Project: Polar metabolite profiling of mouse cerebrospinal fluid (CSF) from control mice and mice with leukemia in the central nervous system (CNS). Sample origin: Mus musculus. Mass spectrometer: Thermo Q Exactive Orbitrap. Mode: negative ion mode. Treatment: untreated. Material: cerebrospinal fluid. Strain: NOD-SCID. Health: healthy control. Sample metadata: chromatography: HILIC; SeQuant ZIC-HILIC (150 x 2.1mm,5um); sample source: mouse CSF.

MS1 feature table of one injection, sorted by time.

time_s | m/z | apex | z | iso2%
619 | 219.034 | 6.0e5 | - | -
619 | 289.020 | 5.1e5 | - | -
619 | 237.062 | 4.9e5 | - | -
619 | 156.996 | 4.5e5 | - | -
619 | 383.067 | 4.5e5 | - | -
619 | 170.046 | 4.4e5 | - | -
620 | 423.040 | 1.2e6 | - | -
620 | 520.991 | 1.2e6 | - | -
620 | 191.027 | 9.8e5 | - | -
620 | 84.045 | 5.4e5 | - | -
620 | 444.017 | 5.2e5 | - | -
620 | 307.011 | 4.4e5 | - | -
622 | 412.051 | 4.4e5 | - | -
622 | 193.024 | 3.5e6 | - | -
622 | 129.014 | 2.1e6 | - | -
622 | 191.029 | 1.6e6 | - | -
622 | 129.015 | 1.6e6 | - | -
622 | 393.038 | 1.4e6 | - | -
622 | 441.051 | 1.3e6 | - | -
622 | 382.053 | 6.2e5 | - | -
622 | 601.071 | 4.7e5 | - | -
624 | 231.051 | 3.2e6 | - | -
624 | 130.999 | 2.6e6 | - | -
624 | 443.014 | 2.4e6 | - | -
624 | 149.034 | 2.1e6 | - | -
624 | 361.018 | 1.9e6 | - | -
624 | 102.028 | 1.7e6 | - | -
624 | 397.044 | 1.2e6 | - | -
624 | 502.981 | 1.1e6 | 1 | -
624 | 617.034 | 1.1e6 | 1 | 22
624 | 217.016 | 1.1e6 | - | -
624 | 599.021 | 9.2e5 | 1 | -
624 | 635.043 | 9.2e5 | - | -
624 | 86.033 | 7.0e5 | - | -
624 | 148.062 | 6.8e5 | - | -
624 | 347.043 | 6.6e5 | - | -
624 | 461.024 | 6.3e5 | - | -
624 | 299.041 | 5.0e5 | - | -
624 | 131.026 | 4.4e5 | - | -
625 | 166.044 | 1.3e6 | - | -
625 | 436.054 | 6.2e5 | - | -
625 | 99.056 | 5.5e5 | - | -
625 | 426.006 | 5.4e5 | - | -
625 | 174.013 | 5.4e5 | - | -
625 | 343.029 | 5.2e5 | - | -
625 | 189.041 | 4.7e5 | - | -
625 | 512.090 | 4.4e5 | - | -
627 | 633.028 | 1.0e6 | - | -
627 | 152.981 | 9.0e5 | - | -
627 | 128.980 | 8.5e5 | - | -
627 | 336.066 | 6.4e5 | - | -
627 | 137.035 | 5.8e5 | - | -
627 | 213.041 | 5.6e5 | - | -
627 | 94.030 | 5.5e5 | - | -
627 | 146.982 | 5.3e5 | - | -
627 | 530.100 | 5.0e5 | - | -
627 | 190.949 | 4.7e5 | - | -
627 | 248.049 | 4.6e5 | - | -
627 | 230.067 | 4.4e5 | - | -
628 | 131.024 | 2.9e6 | - | -
628 | 316.068 | 2.2e6 | - | -
628 | 100.012 | 2.1e6 | - | -
628 | 422.989 | 1.8e6 | - | -
628 | 615.017 | 1.6e6 | 1 | -
628 | 184.062 | 1.2e6 | - | -
628 | 208.046 | 1.0e6 | - | -
628 | 281.052 | 1.0e6 | - | -
628 | 147.078 | 6.5e5 | - | -
628 | 125.036 | 5.5e5 | - | -
628 | 417.067 | 5.3e5 | - | -
629 | 440.999 | 4.4e6 | 1 | -
629 | 518.975 | 1.1e6 | 1 | -
630 | 73.030 | 5.2e6 | - | -
630 | 189.021 | 1.8e6 | - | -
630 | 631.012 | 1.6e6 | - | -
630 | 101.044 | 1.2e6 | - | -
630 | 128.007 | 1.0e6 | - | -
630 | 421.024 | 8.5e5 | - | -
630 | 193.062 | 7.4e5 | - | -
630 | 459.009 | 7.2e5 | - | -
630 | 84.045 | 5.4e5 | - | -
630 | 179.046 | 5.2e5 | - | -
630 | 437.006 | 4.5e5 | - | -
630 | 651.038 | 4.4e5 | 1 | -
630 | 243.062 | 4.4e5 | - | -
631 | 454.997 | 4.6e5 | - | -
632 | 146.046 | 3.1e6 | - | -
632 | 438.983 | 2.9e6 | 1 | -
632 | 118.999 | 2.9e6 | - | -
632 | 129.024 | 2.1e6 | - | -
632 | 88.012 | 1.9e6 | - | -
632 | 98.025 | 1.7e6 | - | -
632 | 172.025 | 1.5e6 | - | -
632 | 233.011 | 1.3e6 | - | -
632 | 418.056 | 1.2e6 | - | -
632 | 164.996 | 1.0e6 | - | -
632 | 166.051 | 1.0e6 | - | -
632 | 154.051 | 9.7e5 | - | -
632 | 129.058 | 8.0e5 | - | -
632 | 315.036 | 7.8e5 | - | -
632 | 536.986 | 7.5e5 | - | -
632 | 77.013 | 7.3e5 | - | -
632 | 181.062 | 5.6e5 | - | -
632 | 647.006 | 5.5e5 | - | -
632 | 439.035 | 5.2e5 | - | -
632 | 232.015 | 4.9e5 | - | -
632 | 632.014 | 4.5e5 | - | -
633 | 453.994 | 3.5e6 | - | -
633 | 165.029 | 2.5e6 | - | -
633 | 437.019 | 2.2e6 | - | -
633 | 76.012 | 1.8e6 | - | -
633 | 341.073 | 1.8e6 | - | -
633 | 456.993 | 1.7e6 | - | -
633 | 185.004 | 1.5e6 | - | -
633 | 207.005 | 1.4e6 | - | -
633 | 118.051 | 1.1e6 | - | -
633 | 649.022 | 9.0e5 | - | -
633 | 260.041 | 7.4e5 | - | -
633 | 369.047 | 7.3e5 | - | -
633 | 164.035 | 6.9e5 | - | -
633 | 534.970 | 6.1e5 | - | -
633 | 212.057 | 5.7e5 | - | -
633 | 118.023 | 5.7e5 | - | -
633 | 147.019 | 5.5e5 | - | -
633 | 96.978 | 4.4e5 | - | -
634 | 247.031 | 6.0e5 | - | -
635 | 110.025 | 5.0e6 | - | -
635 | 228.997 | 1.5e6 | - | -
635 | 337.048 | 7.7e5 | - | -
635 | 163.051 | 7.0e5 | - | -
635 | 112.040 | 6.9e5 | - | -
635 | 222.041 | 6.0e5 | - | -
635 | 310.989 | 5.8e5 | - | -
636 | 379.033 | 5.0e6 | - | -
636 | 193.035 | 4.5e6 | - | -
636 | 325.078 | 3.8e6 | 1 | -
636 | 114.020 | 1.6e6 | - | -
636 | 436.976 | 1.5e6 | - | -
636 | 378.037 | 1.2e6 | - | -
636 | 276.073 | 9.5e5 | - | -
636 | 232.046 | 8.0e5 | - | -
636 | 285.025 | 7.5e5 | - | -
636 | 257.982 | 5.9e5 | - | -
636 | 145.062 | 5.5e5 | - | -
636 | 117.039 | 5.1e5 | - | -
636 | 602.988 | 4.8e5 | - | -
637 | 444.060 | 6.5e5 | - | -
638 | 109.041 | 2.5e6 | - | -
638 | 205.035 | 9.6e5 | - | -
638 | 194.046 | 7.9e5 | - | -
638 | 166.015 | 7.0e5 | - | -
638 | 380.037 | 6.7e5 | - | -
638 | 261.026 | 6.4e5 | - | -
638 | 291.072 | 6.4e5 | - | -
638 | 181.062 | 5.0e5 | - | -
638 | 210.041 | 4.7e5 | - | -
638 | 185.009 | 4.4e5 | - | -
639 | 257.030 | 2.2e6 | - | -
639 | 307.067 | 2.9e6 | 1 | -
639 | 302.052 | 2.8e6 | 1 | -
639 | 228.052 | 2.7e6 | - | -
639 | 184.025 | 2.1e6 | - | -
639 | 426.983 | 1.7e6 | - | -
639 | 242.031 | 1.5e6 | - | -
639 | 251.041 | 9.8e5 | - | -
639 | 371.026 | 8.1e5 | - | -
639 | 221.030 | 7.4e5 | - | -
639 | 223.025 | 6.2e5 | - | -
639 | 307.031 | 6.2e5 | - | -
639 | 177.031 | 6.0e5 | - | -
639 | 409.032 | 5.9e5 | - | -
639 | 193.992 | 5.4e5 | - | -
639 | 350.042 | 5.1e5 | - | -
639 | 335.026 | 5.0e5 | - | -
639 | 178.992 | 5.0e5 | - | -
639 | 391.100 | 5.0e5 | - | -
639 | 295.885 | 4.7e5 | - | -
639 | 312.094 | 4.4e5 | - | -
641 | 387.042 | 2.0e6 | - | -
641 | 410.988 | 1.4e6 | 1 | -
641 | 408.972 | 7.7e5 | 1 | -
641 | 369.032 | 4.2e6 | 1 | -
641 | 140.012 | 1.7e6 | - | -
641 | 337.041 | 1.4e6 | - | -
641 | 105.015 | 1.4e6 | - | -
641 | 142.981 | 1.3e6 | - | -
641 | 105.016 | 9.2e5 | - | -
641 | 393.039 | 6.4e5 | - | -
641 | 305.033 | 6.0e5 | - | -
641 | 211.025 | 4.6e5 | - | -
641 | 348.058 | 4.6e5 | - | -
641 | 96.977 | 4.6e5 | - | -
641 | 234.062 | 4.3e5 | - | -
642 | 385.027 | 3.3e6 | 1 | -
642 | 349.041 | 4.8e5 | - | -
643 | 203.001 | 1.1e6 | - | -
643 | 160.062 | 5.0e5 | - | -
643 | 141.997 | 5.0e5 | - | -
643 | 415.052 | 4.9e5 | - | -
643 | 307.008 | 4.6e5 | - | -
